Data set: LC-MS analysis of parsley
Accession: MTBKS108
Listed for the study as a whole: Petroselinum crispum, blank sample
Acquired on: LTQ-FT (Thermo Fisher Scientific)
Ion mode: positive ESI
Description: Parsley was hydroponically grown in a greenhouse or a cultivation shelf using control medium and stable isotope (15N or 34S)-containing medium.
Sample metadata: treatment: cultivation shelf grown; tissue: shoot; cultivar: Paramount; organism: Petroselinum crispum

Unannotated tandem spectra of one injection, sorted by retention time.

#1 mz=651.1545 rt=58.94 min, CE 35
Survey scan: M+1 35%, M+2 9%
271.0891 (100) 519.1523 (61) 565.0645 (6) 433.1724 (5)

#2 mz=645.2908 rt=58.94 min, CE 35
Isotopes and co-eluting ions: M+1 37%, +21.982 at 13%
613.3055 (100) 522.2484 (35) 612.4189 (12) 523.2912 (12) 492.2178 (8) 490.2390 (5) 448.1685 (4)

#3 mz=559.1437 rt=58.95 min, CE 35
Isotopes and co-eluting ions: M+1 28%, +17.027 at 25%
541.4340 (100) 542.3594 (90) 530.0131 (28) 537.6810 (23) 524.1695 (23) 498.4494 (20) 479.0914 (18) 484.4138 (18) 528.1623 (18) 550.3737 (16)

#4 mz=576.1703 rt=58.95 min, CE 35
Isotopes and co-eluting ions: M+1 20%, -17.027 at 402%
395.1152 (100) 558.4970 (50) 557.3804 (39) 438.2955 (21) 544.2675 (18) 531.8649 (15) 516.2261 (12) 326.3075 (6) 566.4378 (6) 540.7033 (5)

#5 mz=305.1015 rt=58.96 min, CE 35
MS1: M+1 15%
202.9967 (100)

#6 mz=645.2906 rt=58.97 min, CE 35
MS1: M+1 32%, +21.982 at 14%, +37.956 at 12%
613.3257 (100) 522.2481 (34) 612.4051 (12) 523.3164 (11) 492.2874 (8) 490.2668 (5)

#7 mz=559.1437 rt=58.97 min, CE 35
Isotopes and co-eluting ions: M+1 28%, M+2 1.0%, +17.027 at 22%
541.5497 (100) 542.3992 (98) 399.9540 (31) 471.8792 (28) 524.7573 (28) 271.2817 (23) 514.2813 (21) 498.2692 (21) 528.4880 (20) 403.3835 (19)

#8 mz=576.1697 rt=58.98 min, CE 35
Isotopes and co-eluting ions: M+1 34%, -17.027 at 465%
395.1990 (100) 558.3271 (70) 544.0156 (63) 557.3279 (61) 559.0444 (52) 438.4036 (37) 516.3555 (26) 531.4332 (19) 484.1882 (17) 439.3561 (14)

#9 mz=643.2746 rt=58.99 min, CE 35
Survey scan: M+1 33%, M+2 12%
522.3018 (100) 611.2674 (59) 521.6967 (9) 490.3494 (5) 478.3874 (5)

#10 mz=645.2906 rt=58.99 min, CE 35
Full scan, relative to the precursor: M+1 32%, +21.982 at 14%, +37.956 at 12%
613.3030 (100) 614.3770 (33) 522.2416 (27) 523.2374 (9) 492.2949 (9) 490.3076 (5)

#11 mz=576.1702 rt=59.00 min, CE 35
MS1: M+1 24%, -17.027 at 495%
395.1892 (100) 557.4804 (47) 544.2310 (46) 558.4432 (42) 559.0461 (34) 531.2586 (28) 438.4147 (17) 516.0975 (15) 530.1633 (13) 554.6425 (9)

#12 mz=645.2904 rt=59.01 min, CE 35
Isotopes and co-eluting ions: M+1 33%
613.3277 (100) 614.2833 (38) 522.2203 (29) 523.2466 (10) 492.3070 (9)

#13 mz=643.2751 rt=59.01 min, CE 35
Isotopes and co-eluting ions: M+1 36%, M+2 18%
522.3093 (100) 611.2778 (45) 478.2758 (5)

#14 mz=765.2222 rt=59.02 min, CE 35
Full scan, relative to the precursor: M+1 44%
301.0880 (100) 549.2103 (60) 679.2612 (10) 630.3742 (10) 505.2323 (6) 463.1700 (5) 517.2968 (5) 747.2997 (4)

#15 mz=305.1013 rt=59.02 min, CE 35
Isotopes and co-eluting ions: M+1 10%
203.0237 (100)

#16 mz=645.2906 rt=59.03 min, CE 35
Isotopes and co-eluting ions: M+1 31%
613.3072 (100) 614.3109 (40) 522.2679 (27) 523.2866 (9) 492.3020 (8) 490.2068 (5)

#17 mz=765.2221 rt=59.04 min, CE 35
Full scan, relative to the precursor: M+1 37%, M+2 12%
301.0952 (100) 549.1614 (57) 630.3707 (12) 679.2717 (10) 517.3450 (5) 286.0759 (5) 463.1777 (5) 505.1151 (4) 258.0893 (4)

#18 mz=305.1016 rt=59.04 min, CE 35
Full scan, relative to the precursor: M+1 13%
202.9780 (100)

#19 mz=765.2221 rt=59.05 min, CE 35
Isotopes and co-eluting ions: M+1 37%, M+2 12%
301.1262 (100) 549.1725 (55) 302.1058 (34) 550.1894 (29) 679.2194 (9) 505.1194 (6) 463.1996 (5) 680.2169 (5) 258.1110 (5) 631.4797 (4)

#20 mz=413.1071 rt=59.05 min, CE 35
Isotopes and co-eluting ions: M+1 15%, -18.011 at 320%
395.1559 (100) 394.4815 (50) 384.2764 (5) 146.9781 (5) 371.3638 (4)

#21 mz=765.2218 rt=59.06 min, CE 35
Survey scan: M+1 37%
301.1095 (100) 549.1546 (53) 630.4644 (9) 679.2039 (9) 258.1311 (5) 463.1835 (5) 517.2327 (5) 505.1653 (4) 286.0777 (4) 747.1950 (4)

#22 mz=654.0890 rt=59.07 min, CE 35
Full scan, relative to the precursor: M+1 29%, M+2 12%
271.0469 (100) 521.2250 (91) 272.0753 (77) 273.1103 (58) 567.1019 (37) 520.3340 (26) 636.2958 (22) 608.0797 (21) 635.1939 (21) 519.2510 (18)

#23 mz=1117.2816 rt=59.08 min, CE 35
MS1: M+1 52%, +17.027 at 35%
1098.6233 (100) 877.9601 (54) 1048.1844 (47) 1080.4298 (42) 1070.1162 (41) 720.4751 (39) 860.5087 (39) 493.1144 (37) 617.2020 (36) 702.5173 (35)

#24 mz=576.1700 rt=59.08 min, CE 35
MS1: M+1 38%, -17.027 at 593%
559.6389 (100) 396.1005 (60) 516.1990 (56) 558.5161 (46) 395.0654 (42) 544.1886 (42) 533.3640 (30) 545.3098 (26) 512.0516 (16) 557.6924 (16)

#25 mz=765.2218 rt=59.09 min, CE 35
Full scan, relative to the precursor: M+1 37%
301.1005 (100) 549.1534 (44) 302.1280 (43) 550.1428 (39) 680.1929 (12) 679.3441 (8) 258.1356 (6) 517.1833 (5) 631.2701 (4) 463.1052 (4)

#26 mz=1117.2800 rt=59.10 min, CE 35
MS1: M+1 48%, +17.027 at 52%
1098.7863 (100) 1099.6887 (35) 1040.8403 (32) 954.8105 (31) 387.3018 (28) 748.1957 (27) 577.4662 (26) 951.5663 (26) 1080.8864 (23) 1052.5171 (23)

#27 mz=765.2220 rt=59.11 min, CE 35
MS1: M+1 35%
301.1252 (100) 549.1776 (56) 302.1292 (30) 550.2009 (23) 679.1027 (7) 680.2245 (6) 517.2328 (6) 258.0893 (5) 463.1357 (5) 286.0937 (4)

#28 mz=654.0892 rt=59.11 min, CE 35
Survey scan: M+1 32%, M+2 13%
271.0358 (100) 521.1163 (94) 272.1030 (70) 273.1512 (49) 635.2779 (19) 519.2605 (18) 608.0446 (17) 520.1801 (17) 636.1022 (16) 567.4288 (12)

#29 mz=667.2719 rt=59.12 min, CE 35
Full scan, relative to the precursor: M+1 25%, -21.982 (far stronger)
635.3082 (100) 591.3688 (8)

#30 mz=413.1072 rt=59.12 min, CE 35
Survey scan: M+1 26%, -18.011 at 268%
395.1460 (100) 403.4360 (5) 147.0727 (5) 384.3256 (5) 385.1260 (4) 377.2496 (4)

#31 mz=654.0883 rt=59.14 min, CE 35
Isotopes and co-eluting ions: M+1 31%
521.1873 (100) 272.0863 (95) 271.0399 (93) 273.0352 (61) 520.2996 (35) 567.0131 (27) 635.3254 (25) 519.2028 (24) 621.5229 (16) 522.1910 (13)

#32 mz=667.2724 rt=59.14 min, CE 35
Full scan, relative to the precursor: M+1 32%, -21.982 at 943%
635.2940 (100) 591.4122 (7)

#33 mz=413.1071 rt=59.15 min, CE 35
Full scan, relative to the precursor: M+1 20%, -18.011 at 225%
395.1643 (100) 394.3114 (21) 377.3169 (7) 147.0578 (6) 230.9012 (5) 371.7642 (4) 366.3900 (4)

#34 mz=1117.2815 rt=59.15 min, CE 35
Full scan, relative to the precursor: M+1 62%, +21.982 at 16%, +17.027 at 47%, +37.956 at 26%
1098.4817 (100) 1083.8711 (71) 936.6367 (50) 348.2842 (48) 954.4402 (43) 977.6360 (43) 958.7366 (29) 671.2733 (29) 404.9635 (26) 1099.4880 (24)

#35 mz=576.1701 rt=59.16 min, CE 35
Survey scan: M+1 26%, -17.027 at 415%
559.2626 (100) 395.0643 (36) 558.3040 (34) 544.2512 (26) 395.9221 (23) 533.3660 (14) 545.3344 (13) 433.2296 (12) 412.9641 (10) 516.2821 (10)

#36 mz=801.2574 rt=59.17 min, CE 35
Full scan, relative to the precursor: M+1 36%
301.1658 (100) 783.3463 (72) 651.3945 (22) 782.2048 (20) 669.0511 (17) 403.3474 (16) 769.5836 (11) 271.0309 (9) 285.8958 (9) 764.7568 (8)

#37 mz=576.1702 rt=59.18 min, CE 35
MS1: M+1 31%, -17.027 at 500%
559.3133 (100) 558.3392 (88) 544.1959 (68) 395.3334 (63) 560.0258 (57) 396.1643 (38) 545.2997 (34) 394.4704 (22) 525.3887 (22) 433.0819 (20)

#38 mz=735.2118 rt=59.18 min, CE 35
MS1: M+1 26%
271.0623 (100) 519.1548 (37) 487.2604 (8)

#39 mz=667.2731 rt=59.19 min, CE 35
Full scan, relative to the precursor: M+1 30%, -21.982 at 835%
635.3034 (100) 591.4199 (8)

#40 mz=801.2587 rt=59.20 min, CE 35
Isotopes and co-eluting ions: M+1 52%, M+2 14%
783.2760 (100) 301.1802 (64) 651.2485 (22) 782.1888 (14) 403.4141 (13) 421.3805 (9) 734.4241 (8) 637.1434 (7) 271.1114 (7) 769.5298 (7)

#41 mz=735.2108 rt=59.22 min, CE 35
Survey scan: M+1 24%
271.1736 (100) 519.1375 (41) 487.2340 (9) 649.2503 (5)

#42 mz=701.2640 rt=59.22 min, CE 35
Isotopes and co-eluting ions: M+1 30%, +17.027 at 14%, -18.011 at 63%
683.4995 (100) 669.3032 (35) 682.3992 (30) 481.1759 (26) 657.3583 (22) 685.0864 (22) 578.2659 (21) 655.5975 (20) 299.3523 (19) 566.6954 (17)

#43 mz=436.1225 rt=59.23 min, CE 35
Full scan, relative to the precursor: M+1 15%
272.0959 (100) 290.0744 (20) 228.2202 (14) 146.9556 (13) 126.0394 (11) 167.9914 (9) 186.1429 (8) 253.9709 (6) 418.3416 (6) 417.4100 (5)

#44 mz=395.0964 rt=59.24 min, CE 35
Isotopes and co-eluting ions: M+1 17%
146.9559 (100) 231.0378 (29) 377.0713 (15) 291.1247 (7) 273.1797 (7) 165.0477 (5) 119.0378 (5) 127.0362 (5) 213.0410 (4)

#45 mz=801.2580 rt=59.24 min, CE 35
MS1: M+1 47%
783.3989 (100) 301.1515 (63) 651.2416 (32) 782.4274 (22) 421.0811 (16) 403.2477 (14) 519.2470 (13) 756.5507 (9) 271.1824 (8) 676.5124 (7)

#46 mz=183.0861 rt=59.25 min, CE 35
164.9971 (100) 147.0353 (63) 141.9537 (18) 128.9333 (11) 68.9400 (5)

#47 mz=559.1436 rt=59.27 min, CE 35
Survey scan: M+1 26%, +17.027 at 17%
541.3598 (100) 540.4926 (62) 531.5175 (29) 529.8205 (18) 367.2357 (16) 514.7889 (14) 513.5433 (11) 376.7519 (10) 471.4490 (10) 537.3083 (10)

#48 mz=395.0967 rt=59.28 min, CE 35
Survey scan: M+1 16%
146.9939 (100) 231.0292 (32) 377.3275 (13) 273.0291 (6) 291.1670 (6) 118.9718 (5) 127.0408 (5) 165.0265 (5) 212.9696 (4)

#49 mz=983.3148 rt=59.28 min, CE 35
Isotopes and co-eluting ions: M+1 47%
519.1680 (100) 735.4289 (52) 965.3783 (20) 367.1853 (17) 964.6495 (16) 946.1761 (14) 433.1414 (12) 651.3215 (11) 819.3275 (10) 385.2846 (8)

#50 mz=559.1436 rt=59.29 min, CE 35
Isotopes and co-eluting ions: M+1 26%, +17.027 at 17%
542.0942 (100) 543.0297 (99) 517.5036 (84) 543.6324 (65) 532.5032 (63) 525.2347 (56) 500.3471 (39) 271.0557 (31) 526.6691 (28) 502.5018 (27)

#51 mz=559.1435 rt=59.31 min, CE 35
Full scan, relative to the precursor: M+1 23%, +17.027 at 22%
541.3133 (100) 540.3981 (48) 531.3735 (26) 395.0321 (24) 513.8592 (22) 529.4614 (21) 471.3697 (17) 389.3641 (16) 311.2800 (16) 411.3886 (15)

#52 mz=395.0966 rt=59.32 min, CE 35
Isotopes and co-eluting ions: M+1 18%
146.9943 (100) 231.0589 (27) 377.3097 (11) 127.0688 (6) 291.0720 (6) 165.0439 (5) 273.1786 (5) 213.0476 (4)

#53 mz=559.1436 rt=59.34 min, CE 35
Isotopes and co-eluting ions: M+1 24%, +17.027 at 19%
541.3449 (100) 540.3985 (51) 515.2957 (23) 376.9460 (18) 409.0372 (14) 395.2760 (13) 379.2360 (12) 443.4800 (9) 483.4006 (8) 375.2585 (8)

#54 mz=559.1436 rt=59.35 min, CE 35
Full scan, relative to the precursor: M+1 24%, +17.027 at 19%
541.3373 (100) 542.2819 (60) 514.6024 (30) 529.4749 (29) 484.2617 (23) 517.0455 (21) 362.2668 (20) 524.3350 (20) 271.0652 (19) 523.4498 (19)

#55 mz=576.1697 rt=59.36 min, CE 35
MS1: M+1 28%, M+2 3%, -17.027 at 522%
395.1165 (100) 558.6862 (73) 557.1600 (45) 558.0825 (20) 531.4228 (14) 394.4647 (13) 443.3972 (12) 532.3882 (11) 552.9743 (11) 359.0362 (10)

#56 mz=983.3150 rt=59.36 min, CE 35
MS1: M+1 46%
519.1384 (100) 735.2751 (11) 965.2374 (7) 819.2734 (5) 432.9890 (4)

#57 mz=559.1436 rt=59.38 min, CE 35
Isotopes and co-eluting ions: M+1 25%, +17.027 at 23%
541.3934 (100) 542.3655 (71) 390.9083 (21) 396.1917 (21) 485.9313 (17) 515.3141 (16) 428.2791 (16) 487.2041 (16) 531.3956 (14) 523.5183 (12)

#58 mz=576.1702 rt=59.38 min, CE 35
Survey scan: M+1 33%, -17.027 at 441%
558.3897 (100) 395.0179 (66) 557.0894 (23) 531.4005 (6) 513.3705 (6) 411.4186 (6) 308.2615 (6) 358.9062 (5) 490.4352 (5) 511.8013 (5)

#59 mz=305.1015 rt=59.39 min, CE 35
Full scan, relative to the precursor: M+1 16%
203.0120 (100)

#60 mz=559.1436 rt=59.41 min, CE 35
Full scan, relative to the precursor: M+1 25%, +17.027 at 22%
541.3878 (100) 542.3839 (98) 519.7011 (19) 531.6063 (18) 426.8404 (16) 514.8859 (15) 381.2298 (14) 513.2134 (13) 477.5210 (13) 379.3507 (13)
